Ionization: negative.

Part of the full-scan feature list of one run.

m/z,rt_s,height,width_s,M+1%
1596.413,231,1.7e2,2,-
295.089,231,1.1e2,4,-
870.166,231,1.1e2,4,-
607.171,231,1.0e2,3,-
770.239,231,9.9e1,3,-
533.053,231,7.4e1,4,-
485.047,231,6.6e1,5,-
501.092,231,1.4e2,5,-
473.095,231,1.1e2,4,-
552.191,231,9.9e1,5,-
532.054,231,9.1e1,3,-
528.046,231,7.0e1,5,-
530.043,232,5.2e2,5,-
468.158,233,2.7e2,3,-
593.162,233,1.7e2,4,33
431.200,233,1.6e2,2,-
477.197,233,7.3e1,3,-
231.066,234,1.1e3,2,-
755.212,234,3.8e2,3,35
232.078,234,2.4e2,3,-
233.076,234,1.3e2,3,-
478.064,236,2.1e3,2,-
977.133,236,8.9e1,3,-
557.025,236,6.9e1,3,-
479.069,236,1.5e3,3,18
509.063,236,4.3e2,3,21
575.988,236,2.6e2,3,37
873.169,236,2.5e2,4,44
493.064,236,2.5e2,3,-
525.056,236,1.1e2,4,26
861.179,236,9.1e1,4,-
979.125,236,7.4e1,4,-
506.125,237,3.4e2,3,-
1029.269,237,7.7e1,3,-
508.124,237,7.2e1,3,-
389.130,238,1.8e2,3,-
551.185,238,1.2e2,3,-
755.207,239,7.0e3,4,39
385.114,239,1.5e3,3,-
386.123,239,3.8e2,3,-
223.066,239,3.3e2,4,14
853.188,239,2.2e2,4,-
854.149,239,2.1e2,4,86
484.038,239,2.0e2,3,-
1233.292,239,1.4e2,3,40
247.066,239,1.4e2,3,-
825.170,239,1.0e2,3,-
609.151,239,7.8e2,3,32
205.054,239,3.5e2,3,15
808.126,239,2.5e2,3,68
853.179,239,2.3e2,4,-
873.150,239,1.3e2,2,-
1194.258,239,1.1e2,3,-
190.031,239,9.3e1,3,-
681.245,240,3.1e2,3,36
519.192,240,2.8e2,3,-
1511.453,240,7.8e1,3,-
431.197,242,7.0e2,3,28
484.107,242,1.9e2,2,-
485.114,242,1.2e2,3,39
797.326,242,1.1e2,3,-
223.140,242,7.5e1,3,-
667.197,242,7.4e1,3,-
385.192,242,4.5e2,3,26
352.109,242,7.1e1,3,-
153.096,242,6.9e1,3,-
193.054,243,9.4e1,4,-
369.084,243,1.0e3,2,-
370.094,243,2.2e2,3,-
785.225,244,1.2e2,2,-
460.140,245,6.9e1,3,-
756.219,246,9.7e1,5,-
474.115,247,7.8e1,3,-
533.174,248,1.8e2,4,-
267.091,249,7.3e1,4,-
551.183,249,6.8e1,8,31
1341.358,250,3.2e2,3,69
648.169,250,2.6e2,4,82
825.260,250,2.3e2,4,39
825.254,250,2.1e2,4,43
648.665,250,1.6e2,5,-
369.088,251,4.3e2,3,19
460.137,251,2.2e2,4,-
513.215,252,1.9e2,3,20
659.131,252,1.4e2,3,-
533.175,252,9.3e1,3,-
769.208,253,7.2e1,2,-
591.273,255,8.3e1,3,-
646.069,256,7.7e1,3,-
593.154,256,2.5e3,3,31
692.077,256,1.2e2,3,71
322.099,257,3.4e2,3,20
402.093,257,1.0e2,5,-
335.053,257,6.7e1,4,-
420.041,258,1.6e2,4,31
235.124,258,1.2e2,4,-
581.193,259,9.6e1,3,-
662.221,259,8.0e1,3,-
623.170,260,2.0e2,3,-
739.218,262,9.9e1,4,47
943.354,262,9.8e1,5,62
753.236,263,8.7e1,3,-
385.192,264,7.8e1,3,-
582.112,265,8.2e1,3,-
582.102,265,8.8e1,4,-
521.209,266,1.2e2,2,-
329.147,267,8.0e1,3,24
419.147,267,7.1e1,3,-
797.332,268,1.5e2,4,-
813.326,269,1.6e2,4,42
385.157,271,9.0e1,2,-
480.063,271,3.0e3,3,27
578.986,271,1.0e2,3,33
543.069,271,9.4e1,4,-
1008.068,271,8.6e1,3,-
446.047,272,1.4e3,3,-
478.069,272,1.4e3,4,-
479.068,272,1.0e3,4,-
447.057,272,1.0e3,3,-
448.070,272,6.9e2,3,-
509.059,272,2.2e2,5,-
575.987,272,2.1e2,3,29
955.147,272,1.1e2,3,40
464.079,272,1.9e2,3,-
431.196,274,7.9e2,4,24
531.119,274,1.1e2,3,-
485.122,275,9.2e1,4,-
675.118,277,1.1e2,2,-
577.151,277,5.4e3,3,-
578.166,277,2.1e3,4,26
676.084,277,3.7e2,4,-
677.088,277,3.1e2,4,34
1155.332,277,1.9e2,3,72
640.162,277,9.1e1,2,-
633.280,279,1.0e2,4,-
565.202,280,1.9e2,4,36
385.124,280,1.1e2,3,-
521.208,282,3.0e2,3,29
329.144,282,2.2e2,3,22
359.156,282,1.2e2,3,26
620.122,282,7.8e1,5,61
781.303,283,1.9e2,4,44
454.026,285,1.2e2,4,35
717.284,287,1.1e2,10,46
533.174,288,1.8e2,3,36
463.154,289,6.9e1,3,-
387.171,289,1.0e2,3,-
225.117,289,7.2e1,4,-
484.001,293,3.4e2,7,23
510.195,294,1.1e2,3,-
732.068,294,2.9e3,4,63
223.045,294,2.3e3,2,-
339.077,294,1.3e3,3,17
164.046,294,9.2e2,4,-
224.070,294,8.5e2,5,-
703.116,294,7.4e2,4,31
439.003,294,4.9e2,5,33
1073.161,294,2.2e2,3,42
149.027,294,1.9e2,5,-
165.057,294,1.8e2,5,-
702.129,294,1.7e2,5,-
717.100,294,1.4e2,4,-
309.108,294,1.2e2,3,-
807.312,294,9.5e1,3,-
163.045,294,9.0e1,4,-
166.066,294,8.6e1,4,-
147.049,294,8.0e1,4,-
679.155,295,7.5e2,3,31
133.017,295,7.3e2,4,-
223.421,295,6.9e2,3,-
208.040,295,5.0e2,4,-
730.060,295,4.7e2,5,-
731.064,295,4.4e2,5,-
179.074,295,4.4e2,5,16
223.292,295,3.7e2,2,-
701.135,295,3.6e2,4,-
223.519,295,3.6e2,3,-
115.006,295,3.3e2,4,8
222.059,295,2.3e2,4,-
401.132,295,1.6e2,5,-
649.182,295,1.1e2,6,37
665.149,295,8.6e1,4,-
748.068,295,8.1e1,5,-
239.062,295,8.1e1,4,-
738.078,295,7.1e1,5,-
209.049,295,7.1e1,4,-
677.139,295,2.8e3,4,37
427.108,295,4.9e2,4,-
517.142,295,2.1e2,4,-
561.129,295,1.3e2,5,51
1071.152,295,1.2e2,3,79
1070.137,295,1.1e2,4,-
338.070,295,9.4e1,3,-
163.042,295,9.1e1,6,-
665.136,295,8.6e1,6,-
178.067,295,7.0e1,4,-
695.145,295,6.7e1,8,-
445.122,296,1.1e2,4,-
421.998,296,9.2e1,3,-
485.000,296,8.0e1,4,-
456.008,297,1.5e2,6,-
395.013,297,8.2e1,7,-
223.058,299,1.2e3,3,-
164.049,299,5.8e2,5,-
701.119,299,1.1e2,4,54
533.173,299,1.1e2,4,-
357.141,304,1.8e2,4,-
519.190,304,9.3e1,4,-
357.138,305,1.2e2,5,-
207.034,306,1.1e2,5,-
416.109,308,1.1e2,4,-
409.195,308,7.8e1,3,-
469.215,309,2.3e2,3,26
677.135,316,9.1e1,4,-
500.163,317,1.8e2,4,-
478.092,318,1.0e3,4,20
463.101,318,6.6e2,4,-
464.095,318,6.4e2,3,-
561.017,318,1.0e2,4,-
781.303,320,1.0e2,3,44
235.104,321,6.8e1,3,-
821.322,322,1.1e2,4,49
837.323,322,1.0e2,5,45
821.333,322,1.2e2,5,44
500.162,325,2.9e2,4,30
591.178,327,3.2e2,4,37
225.117,340,9.0e1,4,-
543.180,342,7.7e1,6,-
587.168,344,7.3e1,4,-
508.103,344,2.2e2,5,25
492.108,345,1.3e2,4,-
591.176,346,8.0e2,5,33
736.099,346,8.4e1,5,-
807.317,347,2.4e2,6,46
464.110,353,7.3e1,5,-
519.324,357,8.9e1,7,39
521.337,357,7.1e1,5,-
480.113,361,2.0e2,6,-
1006.145,361,1.2e2,4,54
556.070,361,9.5e1,4,-
547.039,361,8.3e1,6,-
476.085,361,4.6e3,4,-
477.106,361,2.2e3,6,-
478.110,361,2.2e3,6,-
575.034,361,3.8e2,6,31
476.635,361,2.2e2,4,-
953.235,361,1.6e2,4,41
529.027,361,9.0e1,6,-
492.105,362,1.8e3,7,24
479.121,362,3.9e2,6,-
591.026,364,6.9e1,8,-
519.326,369,7.8e1,6,-
591.176,373,8.4e1,6,27
519.322,378,1.1e2,12,32
444.140,409,1.3e2,8,-
530.095,538,2.5e2,10,33
531.094,540,6.7e1,13,-
530.090,560,1.1e2,4,-
485.288,781,9.9e1,32,-
485.292,812,8.7e1,9,-
485.285,817,7.4e1,4,-
815.505,822,6.8e1,53,-
707.472,839,7.9e1,24,-
707.469,862,9.8e1,23,-
815.508,869,7.9e1,29,-
707.467,871,1.1e2,10,-
705.457,881,8.3e1,59,-
705.452,889,7.7e1,10,45
815.501,907,8.4e1,17,55
685.487,912,9.1e1,29,-
144.927,912,7.8e1,78,-
395.265,914,2.4e2,7,-
707.475,917,1.6e2,50,-
815.506,918,9.3e1,23,-
705.460,918,8.0e1,29,-
117.931,923,1.1e2,79,-
708.479,923,9.1e1,21,-
216.859,926,6.8e1,9,-
116.927,931,4.5e2,125,-
479.379,931,1.4e2,13,34
199.856,932,1.2e2,41,-
685.492,933,9.8e1,37,-
815.509,934,8.3e1,19,64
705.462,935,7.2e1,13,-
627.449,938,1.3e2,14,-
381.280,940,1.0e2,5,-
708.476,944,8.8e1,29,-
451.343,946,7.1e1,15,-
199.856,950,1.2e2,44,-
1119.887,951,8.3e1,25,-
409.281,952,1.3e2,6,36
465.346,956,7.2e1,12,38
815.502,958,6.8e1,7,-
453.343,958,1.3e2,5,-
685.490,960,9.5e1,15,-
465.352,962,7.6e1,4,-
409.282,964,1.4e2,5,-
1105.867,964,9.7e1,10,-
481.339,973,2.0e2,6,39
115.919,974,4.8e2,179,-
200.862,974,1.7e2,67,-
1106.872,975,1.1e2,20,-
655.517,976,1.7e2,12,53
451.343,976,8.2e1,4,-
605.280,982,1.0e2,4,-
627.448,982,9.6e1,8,53
1107.878,982,6.7e1,3,-
705.485,982,8.4e1,7,-
1134.867,983,6.8e1,4,-
451.336,983,1.0e2,6,-
465.345,983,8.9e1,21,-
683.513,984,1.4e3,12,51
423.334,987,2.0e2,4,35
1107.874,987,9.4e1,8,-
495.317,987,1.3e2,3,-
901.693,988,7.2e1,7,-
707.482,989,7.7e1,5,-
451.339,989,1.0e2,2,-
575.450,989,7.3e1,4,-
465.350,991,9.1e1,3,-
613.469,993,1.5e2,7,-
572.434,995,2.9e3,15,43
685.505,995,1.1e2,4,-
845.617,995,8.4e1,21,-
614.473,995,6.7e1,8,-
451.320,996,2.4e3,3,-
452.331,996,9.6e2,5,22
467.357,998,2.6e2,6,35
711.508,998,1.2e2,12,-
1135.883,998,7.5e1,16,-
685.511,1002,8.2e1,20,-
697.504,1003,7.1e1,7,49
845.634,1003,6.8e1,11,-
965.811,1004,7.9e1,9,-
999.823,1007,7.5e1,7,-
904.699,1010,7.0e1,9,-
887.700,1011,2.5e2,26,66
951.787,1011,1.0e2,16,-
1108.875,1011,1.2e2,11,-
671.520,1011,8.5e1,9,-
805.635,1011,8.0e1,6,-
901.684,1012,6.1e2,23,69
980.798,1012,1.5e2,14,54
889.705,1012,7.9e1,18,-
467.350,1012,7.7e1,9,-
1147.876,1013,1.2e2,17,-
1149.872,1013,7.7e1,17,-
997.804,1013,7.3e1,11,-
698.517,1014,1.2e2,13,-
915.688,1014,8.3e1,12,-
585.404,1014,6.7e1,2,-
437.347,1015,1.2e3,4,36
791.503,1020,2.9e2,4,-
571.384,1021,9.3e1,4,-
669.521,1022,1.3e2,17,-
1011.812,1022,6.8e1,10,65
979.791,1022,2.7e2,65,70
683.515,1022,2.5e2,20,-
1148.882,1022,1.5e2,45,-
951.797,1022,1.2e2,13,74
1123.868,1022,7.3e1,8,-
112.988,1023,1.3e2,102,-
965.806,1023,1.2e2,44,66
915.699,1023,1.2e2,9,70
815.604,1023,1.1e2,4,-
1049.802,1023,7.5e1,20,61
1133.865,1023,4.0e2,67,87
999.821,1023,9.9e1,23,-
1149.872,1023,9.6e1,10,62
873.686,1023,8.5e1,19,76
565.273,1023,7.2e1,4,-
1089.854,1023,7.1e1,4,-
466.342,1024,1.8e3,3,21
997.812,1024,8.4e1,16,79
1033.774,1024,7.0e1,13,75
585.372,1024,1.3e2,4,-
951.782,1024,1.2e2,16,-
815.612,1024,9.3e1,4,73
200.862,1025,9.9e1,9,21
479.320,1025,1.1e3,3,41
100.934,1026,2.9e2,165,-
117.929,1026,7.0e1,47,-
669.522,1027,9.9e1,2,-
677.429,1027,8.3e1,3,-
1033.791,1027,7.0e1,9,-
699.511,1027,2.8e2,6,58
1161.891,1027,6.9e1,17,-
859.601,1028,1.0e2,6,-
981.805,1028,9.7e1,5,-
697.518,1029,3.0e2,10,62
887.690,1029,1.0e2,5,-
1091.845,1029,8.9e1,6,-
571.385,1030,1.4e2,6,-
481.339,1031,1.4e2,7,33
134.899,1032,8.5e1,34,-
451.355,1032,1.5e3,3,36
684.522,1032,8.9e1,6,-
888.697,1033,7.4e1,11,-
670.524,1033,6.8e1,5,-
966.809,1033,7.8e1,19,-
